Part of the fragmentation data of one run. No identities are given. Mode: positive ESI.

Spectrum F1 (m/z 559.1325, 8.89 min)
m/z           Intensität
---------------------------
357.061       312
559.132       10000

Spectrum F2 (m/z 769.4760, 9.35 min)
m/z           Intensität
---------------------------
195.004       741
203.047       530
325.213       1105
467.256       530
489.231       492
769.473       10000

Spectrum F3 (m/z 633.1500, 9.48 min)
m/z           Intensität
---------------------------
355.071       432
357.071       479
633.149       10000

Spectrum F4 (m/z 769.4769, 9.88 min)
m/z           Intensität
---------------------------
170.979       731
195.003       637
242.849       473
325.210       1426
326.219       514
467.259       754
489.236       1478
769.479       10000

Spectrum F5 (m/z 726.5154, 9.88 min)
m/z           Intensität
---------------------------
81.070        663
123.118       509
133.100       341
135.114       420
148.995       903
183.041       1102
263.236       1752
264.247       354
337.275       1416
338.277       420
597.472       571
599.503       10000
600.510       4092
601.509       929
723.490       381

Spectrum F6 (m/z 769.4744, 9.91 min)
m/z           Intensität
---------------------------
170.979       674
184.073       711
325.213       1497
467.257       791
489.229       1051
769.479       10000

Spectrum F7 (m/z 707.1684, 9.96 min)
m/z           Intensität
---------------------------
707.170       10000
707.262       211

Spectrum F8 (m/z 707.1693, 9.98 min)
m/z           Intensität
---------------------------
184.887       443
707.172       10000

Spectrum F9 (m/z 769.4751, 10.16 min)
m/z           Intensität
---------------------------
164.005       584
170.982       485
184.072       777
195.005       1565
325.215       1344
467.252       941
489.234       836
490.237       660
625.513       444
769.475       10000

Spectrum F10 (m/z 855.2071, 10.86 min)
m/z           Intensität
---------------------------
853.576       1084
855.207       10000

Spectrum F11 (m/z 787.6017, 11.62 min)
m/z           Intensität
---------------------------
187.035       10000
188.042       1041
216.919       607
226.948       801
623.552       1047
624.557       961
785.555       540
787.599       5908

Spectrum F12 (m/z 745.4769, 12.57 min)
m/z           Intensität
---------------------------
148.996       607
158.962       506
301.212       925
325.215       617
408.948       410
443.251       819
465.240       612
467.254       920
468.263       414
489.235       1127
490.246       500
599.505       410
728.829       536
729.163       799
743.461       950
745.479       10000

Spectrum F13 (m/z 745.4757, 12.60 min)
m/z           Intensität
---------------------------
148.997       793
170.979       654
301.214       961
325.212       520
465.239       701
467.255       1768
489.237       1058
599.496       469
621.482       557
728.822       357
729.497       408
742.496       831
743.468       715
745.475       10000

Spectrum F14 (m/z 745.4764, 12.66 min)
m/z           Intensität
---------------------------
148.997       632
158.962       452
170.978       420
216.922       380
226.952       429
301.208       1116
325.209       506
465.241       402
467.248       836
489.238       1021
490.254       447
743.447       863
745.474       10000

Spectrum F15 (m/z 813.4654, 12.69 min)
m/z           Intensität
---------------------------
216.921       529
368.949       578
489.231       634
743.459       543
745.474       10000
746.482       3926
747.474       1176

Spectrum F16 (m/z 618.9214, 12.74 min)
m/z           Intensität
---------------------------
295.892       2041
331.955       2423
368.957       3035
477.992       6353
540.009       10000
558.011       2856
615.582       3726
616.581       6558

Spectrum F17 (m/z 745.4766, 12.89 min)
m/z           Intensität
---------------------------
170.980       902
211.007       206
301.212       900
325.212       623
386.963       210
443.253       627
444.252       172
465.237       631
466.237       165
467.252       1063
468.253       256
489.237       1061
490.238       286
709.393       359
743.458       260
743.498       311
745.475       10000

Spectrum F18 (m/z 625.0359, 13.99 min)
m/z           Intensität
---------------------------
393.970       257
413.976       220
455.986       240
475.994       298
477.989       509
540.006       1234
558.016       433
622.029       10000
623.032       1782

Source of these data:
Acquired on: maXis
Method: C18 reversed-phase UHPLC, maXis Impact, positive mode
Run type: blank
Project: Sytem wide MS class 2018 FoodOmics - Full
